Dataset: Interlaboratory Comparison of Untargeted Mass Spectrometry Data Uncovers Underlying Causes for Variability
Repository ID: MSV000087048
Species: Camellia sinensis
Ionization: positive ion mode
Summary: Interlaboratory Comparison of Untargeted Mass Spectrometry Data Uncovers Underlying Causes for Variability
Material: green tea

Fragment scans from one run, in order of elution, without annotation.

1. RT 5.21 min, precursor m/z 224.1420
60.082 (3);
79.054 (10);
91.059 (3);
93.070 (42);
94.073 (2);
97.968 (8);
99.970 (3);
101.950 (24);
119.051 (9);
121.065 (28);
141.932 (5);
165.055 (100);
165.974 (3);
166.056 (8);
169.120 (5);
175.145 (2);
182.126 (8);
182.962 (6);
183.127 (3);
186.129 (12);
186.915 (2);
187.131 (93);
195.003 (4)

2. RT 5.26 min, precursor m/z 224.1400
79.055 (11);
91.055 (2);
93.070 (44);
97.969 (7);
101.951 (25);
119.049 (5);
121.066 (31);
122.068 (2);
137.964 (4);
141.959 (4);
165.055 (100);
166.058 (19);
182.965 (2);
187.132 (4)

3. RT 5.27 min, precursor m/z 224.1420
58.064 (4);
60.081 (3);
79.055 (11);
91.055 (3);
93.071 (33);
94.073 (2);
95.085 (3);
97.970 (6);
99.969 (3);
101.950 (30);
109.099 (2);
119.050 (3);
121.065 (29);
122.069 (4);
137.096 (2);
137.963 (4);
141.934 (2);
141.960 (4);
142.977 (5);
165.055 (100);
166.059 (14);
182.964 (2);
187.125 (2);
207.033 (2)

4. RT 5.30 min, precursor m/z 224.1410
58.067 (2);
79.055 (5);
93.070 (32);
94.072 (3);
95.088 (2);
97.967 (6);
101.952 (25);
119.052 (5);
121.065 (30);
122.071 (4);
137.966 (5);
138.972 (2);
141.937 (2);
141.955 (2);
142.980 (3);
165.025 (3);
165.055 (100);
166.057 (9);
175.154 (2)

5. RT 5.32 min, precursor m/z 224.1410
58.065 (4);
60.081 (3);
77.040 (2);
79.055 (7);
91.055 (3);
93.071 (35);
97.969 (3);
101.950 (20);
119.050 (5);
121.065 (24);
122.070 (4);
137.962 (3);
138.972 (4);
141.937 (4);
141.961 (2);
142.976 (3);
165.055 (100);
166.057 (10)

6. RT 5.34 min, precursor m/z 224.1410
55.956 (2);
58.066 (3);
79.056 (7);
91.055 (3);
93.071 (23);
95.087 (3);
97.969 (3);
101.950 (17);
119.046 (4);
121.065 (29);
122.068 (3);
137.965 (3);
138.972 (3);
142.973 (2);
165.055 (100);
166.060 (7);
182.966 (3)

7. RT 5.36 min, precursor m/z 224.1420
60.080 (2);
79.054 (7);
91.054 (4);
93.070 (30);
94.075 (3);
95.085 (3);
99.969 (4);
101.950 (21);
121.065 (24);
138.973 (2);
141.958 (4);
142.978 (5);
165.054 (100);
166.058 (10);
182.961 (3);
187.130 (2)

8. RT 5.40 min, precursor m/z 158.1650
67.997 (13);
73.945 (5);
75.059 (5);
76.934 (12);
77.000 (5);
78.930 (6);
79.023 (4);
88.079 (10);
91.051 (18);
96.961 (6);
97.959 (5);
99.947 (4);
102.093 (100);
103.090 (4);
109.036 (7);
115.978 (9);
116.006 (16);
117.940 (12);
117.960 (35);
119.083 (9);
119.091 (6);
120.052 (5);
121.058 (4);
131.083 (11);
131.094 (11);
133.065 (9);
140.950 (5);
141.070 (18);
143.085 (12);
144.045 (5);
145.096 (4);
146.075 (4)

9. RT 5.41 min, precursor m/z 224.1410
58.065 (2);
60.082 (2);
79.053 (8);
91.055 (3);
93.070 (40);
94.075 (3);
97.971 (4);
101.951 (24);
119.048 (3);
121.065 (29);
137.966 (4);
138.967 (2);
141.936 (2);
142.975 (3);
165.056 (100);
166.059 (11);
207.033 (19);
208.034 (6);
209.032 (3)

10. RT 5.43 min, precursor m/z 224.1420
60.080 (4);
79.054 (10);
93.070 (41);
94.072 (3);
97.968 (2);
99.969 (3);
101.950 (22);
119.050 (6);
121.066 (29);
122.068 (4);
141.933 (2);
142.978 (4);
165.055 (100);
166.059 (14);
182.964 (3);
207.033 (3);
208.030 (3)

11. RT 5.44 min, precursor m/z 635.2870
83.049 (57);
115.037 (72);
171.122 (88);
187.151 (51);
197.150 (53);
204.184 (47);
213.163 (60);
231.233 (72);
233.159 (51);
301.020 (45);
317.136 (61);
332.122 (61);
377.035 (58);
397.001 (45);
405.213 (55);
405.668 (60);
413.829 (44);
419.328 (100);
436.117 (46);
436.315 (59);
455.372 (42);
477.309 (55);
492.345 (64);
503.221 (60);
527.100 (67);
532.209 (99);
532.776 (49);
536.291 (43);
554.277 (94);
576.215 (48);
581.085 (81);
584.291 (62);
617.280 (43);
620.303 (70)

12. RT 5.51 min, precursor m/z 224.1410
58.067 (4);
61.040 (2);
79.056 (12);
93.070 (30);
99.967 (2);
100.112 (10);
101.951 (19);
103.055 (2);
119.049 (5);
121.065 (26);
122.068 (2);
125.095 (2);
141.937 (3);
142.978 (3);
143.117 (2);
165.055 (100);
166.060 (10);
182.960 (2)

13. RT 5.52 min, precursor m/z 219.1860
92.051 (5);
105.073 (4);
119.050 (13);
133.101 (12);
136.933 (24);
163.037 (16);
165.067 (5);
175.150 (4);
178.122 (16);
179.123 (6);
203.143 (100);
204.148 (18);
205.149 (4)

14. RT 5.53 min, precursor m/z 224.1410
61.041 (3);
83.086 (11);
93.071 (9);
100.113 (100);
101.116 (9);
101.950 (4);
121.065 (6);
143.119 (32);
144.124 (3);
165.056 (25);
166.058 (2)

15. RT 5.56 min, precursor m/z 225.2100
61.040 (3);
83.086 (13);
93.070 (10);
100.113 (100);
101.116 (8);
101.950 (8);
121.065 (11);
143.118 (32);
144.121 (3);
165.055 (27)

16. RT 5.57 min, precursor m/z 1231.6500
163.061 (64);
229.162 (25);
279.109 (57);
295.103 (36);
305.087 (25);
309.106 (22);
339.093 (81);
401.323 (19);
407.334 (65);
417.318 (41);
419.331 (100);
420.334 (34);
421.346 (21);
425.339 (20);
435.329 (80);
437.340 (91);
453.338 (93);
454.338 (31);
455.352 (40);
471.344 (52);
472.351 (23);
479.354 (35);
489.375 (69);
495.349 (72);
497.363 (90);
498.365 (22);
507.383 (64);
513.354 (58);
515.373 (50);
531.375 (25);
611.358 (41);
613.370 (30);
629.372 (39);
647.377 (49);
689.391 (30);
707.398 (37)

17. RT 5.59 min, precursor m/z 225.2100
58.065 (5);
61.040 (3);
79.054 (7);
83.086 (11);
91.055 (6);
93.071 (29);
94.075 (3);
97.099 (3);
99.970 (2);
100.113 (100);
101.116 (8);
101.950 (25);
119.049 (3);
121.065 (35);
122.069 (8);
125.846 (4);
143.120 (25);
165.056 (93);
166.058 (21);
171.105 (2);
197.817 (3)

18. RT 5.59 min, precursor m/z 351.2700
81.071 (5);
93.072 (5);
99.081 (3);
105.069 (4);
109.104 (3);
119.086 (6);
121.103 (9);
131.086 (4);
133.101 (9);
135.118 (11);
144.094 (3);
145.102 (7);
147.117 (24);
149.129 (8);
159.118 (10);
161.134 (12);
171.118 (6);
173.133 (8);
175.148 (9);
177.124 (4);
185.133 (4);
199.149 (4);
213.160 (6);
217.157 (3);
217.191 (3);
220.177 (2);
231.210 (8);
232.221 (2);
241.196 (20);
242.197 (9);
259.205 (100);
260.207 (12);
261.211 (4);
277.215 (4);
333.238 (3);
334.242 (3)

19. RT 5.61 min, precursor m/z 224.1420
58.066 (2);
60.083 (6);
77.039 (4);
79.055 (14);
83.087 (4);
91.055 (2);
93.071 (33);
97.970 (6);
100.112 (44);
101.118 (3);
101.952 (20);
119.049 (3);
121.065 (32);
122.068 (3);
137.967 (4);
141.936 (5);
142.978 (5);
143.118 (11);
165.055 (100);
166.058 (6);
182.965 (3)

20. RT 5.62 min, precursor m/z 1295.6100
85.028 (8);
95.053 (9);
117.069 (12);
301.061 (10);
309.120 (13);
311.093 (14);
322.217 (8);
339.095 (11);
403.342 (9);
419.322 (10);
435.328 (10);
445.268 (9);
483.244 (9);
529.365 (10);
588.372 (12);
597.231 (16);
613.414 (12);
625.157 (100);
639.178 (20);
693.398 (31);
694.412 (24);
791.425 (8);
855.727 (10);
878.330 (12);
879.449 (13);
968.893 (17);
974.486 (9);
1050.219 (8);
1098.493 (10);
1130.009 (8);
1153.500 (16);
1207.147 (8);
1253.564 (40);
1254.543 (9);
1255.527 (8);
1255.561 (21)

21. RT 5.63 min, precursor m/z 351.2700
79.055 (3);
81.070 (3);
93.069 (6);
95.086 (5);
105.072 (6);
107.087 (8);
109.103 (4);
119.085 (12);
121.102 (10);
123.120 (3);
131.086 (4);
133.102 (13);
135.118 (9);
145.103 (9);
147.118 (25);
149.133 (13);
159.119 (11);
161.134 (19);
163.149 (4);
171.120 (7);
173.133 (5);
175.151 (16);
185.134 (7);
189.125 (3);
199.149 (7);
213.163 (5);
215.182 (3);
217.195 (4);
231.213 (10);
241.194 (37);
242.200 (5);
259.206 (100);
260.210 (25);
261.214 (3);
277.214 (4);
333.244 (4)

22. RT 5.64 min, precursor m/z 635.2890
83.051 (28);
137.135 (28);
147.048 (28);
147.065 (26);
163.059 (28);
163.111 (48);
184.073 (100);
229.121 (29);
249.181 (28);
252.988 (31);
287.174 (30);
301.211 (25);
321.062 (35);
341.098 (27);
352.194 (26);
361.202 (57);
367.180 (29);
394.093 (42);
404.189 (30);
405.045 (25);
414.173 (56);
431.138 (58);
437.341 (40);
451.300 (96);
455.327 (26);
463.238 (34);
469.155 (25);
493.664 (37);
511.152 (28);
538.753 (27);
571.203 (47);
593.278 (25);
593.325 (25);
597.244 (45);
617.256 (98)

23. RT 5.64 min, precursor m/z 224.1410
58.066 (3);
61.042 (2);
77.039 (3);
79.054 (4);
83.086 (3);
91.055 (4);
93.071 (25);
94.075 (4);
97.970 (4);
99.970 (2);
100.113 (23);
101.950 (13);
119.053 (5);
121.064 (31);
122.069 (4);
137.967 (3);
138.970 (2);
141.936 (2);
142.974 (3);
143.116 (6);
165.055 (100);
166.060 (6);
182.963 (3)

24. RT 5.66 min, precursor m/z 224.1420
58.065 (4);
60.083 (2);
77.040 (3);
79.054 (14);
83.087 (4);
93.070 (36);
94.074 (2);
97.972 (3);
100.114 (21);
101.952 (22);
119.048 (5);
121.065 (29);
137.963 (3);
138.965 (3);
142.982 (2);
143.120 (10);
165.055 (100);
166.061 (7);
167.064 (2);
182.963 (3)

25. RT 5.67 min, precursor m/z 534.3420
83.050 (3);
91.052 (2);
104.107 (71);
105.111 (6);
131.050 (3);
179.140 (2);
184.074 (100);
185.077 (7);
187.149 (3);
191.189 (3);
204.187 (3);
227.127 (4);
229.160 (2);
251.158 (6);
351.249 (2);
419.326 (2);
425.030 (2);
437.341 (5);
478.217 (3);
495.131 (2);
516.310 (17);
517.311 (4);
518.321 (22);
519.332 (6);
520.328 (3)

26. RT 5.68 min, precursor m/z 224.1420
58.064 (4);
79.055 (5);
91.056 (3);
93.070 (33);
97.970 (5);
99.970 (3);
100.113 (12);
101.950 (18);
119.049 (4);
121.066 (31);
142.980 (4);
143.119 (5);
165.055 (100);
166.060 (13);
191.090 (2)

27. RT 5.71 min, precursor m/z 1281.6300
133.050 (39);
149.126 (57);
163.059 (40);
189.171 (42);
229.187 (31);
289.183 (33);
405.313 (34);
418.326 (35);
423.281 (42);
426.342 (32);
435.321 (39);
438.335 (48);
443.098 (45);
449.323 (42);
453.332 (63);
472.242 (46);
513.367 (66);
514.352 (42);
620.415 (37);
625.157 (100);
625.180 (31);
629.376 (31);
679.422 (72);
680.428 (39);
683.660 (39);
775.411 (40);
808.324 (58);
928.253 (67);
930.434 (32);
942.639 (42);
1030.518 (33);
1065.481 (33);
1227.692 (34);
1233.986 (43);
1250.489 (52);
1262.762 (35)

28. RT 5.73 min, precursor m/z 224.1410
58.064 (4);
79.055 (6);
91.054 (3);
93.071 (30);
94.072 (2);
100.112 (8);
101.951 (26);
119.050 (3);
121.065 (34);
142.971 (2);
143.119 (4);
165.055 (100);
166.060 (8)

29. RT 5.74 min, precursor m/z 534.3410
83.050 (3);
104.108 (45);
105.111 (3);
145.099 (2);
161.094 (3);
184.074 (100);
185.078 (4);
187.148 (3);
199.157 (2);
233.187 (2);
253.131 (3);
255.169 (2);
275.207 (2);
307.146 (4);
351.254 (4);
377.161 (2);
407.193 (2);
428.292 (2);
435.327 (3);
497.292 (3);
516.304 (4);
517.311 (3);
518.324 (44);
519.328 (14);
520.337 (10)

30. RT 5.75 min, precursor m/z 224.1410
58.065 (4);
60.080 (3);
79.055 (11);
91.055 (3);
93.070 (39);
97.968 (2);
99.969 (2);
100.113 (19);
101.949 (17);
119.049 (5);
121.066 (33);
122.068 (2);
137.965 (2);
142.977 (2);
143.120 (2);
165.056 (100);
166.057 (8);
166.793 (2);
182.964 (3)

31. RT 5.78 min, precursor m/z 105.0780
66.031 (5);
77.039 (52);
78.042 (12);
79.055 (100);
103.055 (94)

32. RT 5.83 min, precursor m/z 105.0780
65.038 (23);
66.031 (25);
78.048 (27);
79.056 (100);
88.080 (53);
97.106 (86);
103.052 (56)

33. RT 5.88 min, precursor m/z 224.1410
58.065 (3);
60.081 (3);
79.054 (9);
91.054 (4);
93.070 (28);
94.076 (2);
99.969 (2);
100.113 (6);
101.949 (23);
119.049 (5);
121.067 (21);
122.070 (2);
137.964 (3);
141.937 (3);
165.055 (100);
166.060 (9);
182.964 (3)

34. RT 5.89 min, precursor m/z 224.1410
60.080 (2);
79.054 (11);
91.051 (3);
93.070 (33);
94.074 (3);
100.113 (10);
101.950 (26);
105.073 (2);
121.065 (25);
122.070 (3);
137.964 (3);
141.935 (2);
142.979 (3);
143.119 (5);
165.055 (100);
166.057 (8);
182.961 (4)

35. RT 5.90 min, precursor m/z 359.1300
82.074 (40);
84.044 (32);
88.021 (96);
96.070 (27);
98.977 (35);
119.048 (30);
121.098 (48);
136.934 (27);
151.072 (28);
151.116 (36);
159.077 (36);
173.127 (30);
215.189 (39);
227.207 (42);
245.047 (28);
255.236 (37);
255.254 (43);
261.102 (31);
269.308 (29);
275.064 (46);
281.143 (35);
297.085 (27);
298.091 (54);
316.926 (39);
317.229 (43);
317.931 (28);
318.916 (41);
318.931 (37);
319.174 (38);
323.204 (44);
326.080 (100);
329.169 (28);
344.092 (96)

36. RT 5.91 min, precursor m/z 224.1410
58.065 (3);
60.080 (3);
79.055 (7);
91.056 (4);
93.071 (27);
94.073 (3);
99.967 (2);
100.112 (8);
101.951 (17);
119.048 (5);
121.066 (24);
122.068 (3);
142.977 (2);
158.110 (2);
165.055 (100);
166.059 (10)

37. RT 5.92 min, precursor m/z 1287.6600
147.069 (18);
163.062 (18);
228.189 (10);
229.111 (11);
245.153 (15);
279.110 (17);
339.091 (23);
401.314 (13);
417.328 (13);
419.326 (11);
419.344 (13);
435.309 (22);
435.332 (40);
435.350 (16);
436.321 (20);
453.334 (47);
454.337 (15);
471.350 (18);
517.371 (15);
535.380 (64);
536.384 (24);
553.387 (100);
554.397 (40);
571.409 (29);
579.407 (13);
625.154 (23);
629.361 (14);
660.139 (12);
679.419 (15);
685.427 (16);
699.433 (12);
729.418 (18);
747.422 (11);
748.433 (14);
1281.589 (60);
1282.576 (16)

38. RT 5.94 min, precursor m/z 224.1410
58.067 (3);
60.081 (3);
77.039 (3);
79.054 (10);
83.083 (2);
91.056 (4);
93.070 (29);
94.073 (3);
95.081 (2);
100.112 (5);
101.950 (28);
105.002 (2);
119.051 (4);
121.066 (35);
122.064 (4);
137.962 (3);
138.969 (2);
142.978 (2);
143.120 (3);
165.055 (100);
166.059 (12)

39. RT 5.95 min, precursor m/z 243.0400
72.045 (100);
76.022 (14);
88.022 (4);
133.053 (13);
134.003 (3);
136.022 (14);
147.054 (3);
149.029 (20);
150.035 (3);
153.979 (69);
154.976 (6);
154.987 (19);
155.975 (7);
162.079 (40);
163.085 (9);
164.041 (32);
164.091 (3);
165.044 (4);
178.057 (14);
179.064 (91);
180.068 (14);
194.055 (6);
195.059 (41);
196.060 (5);
197.968 (10);
199.962 (3);
225.016 (10)

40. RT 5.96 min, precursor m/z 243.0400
72.045 (100);
73.049 (2);
76.022 (10);
88.023 (6);
124.088 (3);
133.052 (14);
136.024 (8);
149.030 (15);
150.004 (3);
153.979 (57);
154.984 (9);
155.975 (5);
162.080 (36);
163.079 (3);
163.089 (7);
164.042 (31);
165.041 (4);
178.057 (7);
179.064 (75);
180.066 (7);
181.053 (2);
181.065 (2);
194.049 (7);
195.061 (44);
196.062 (6);
197.061 (3);
197.969 (9);
225.014 (7);
226.014 (3)
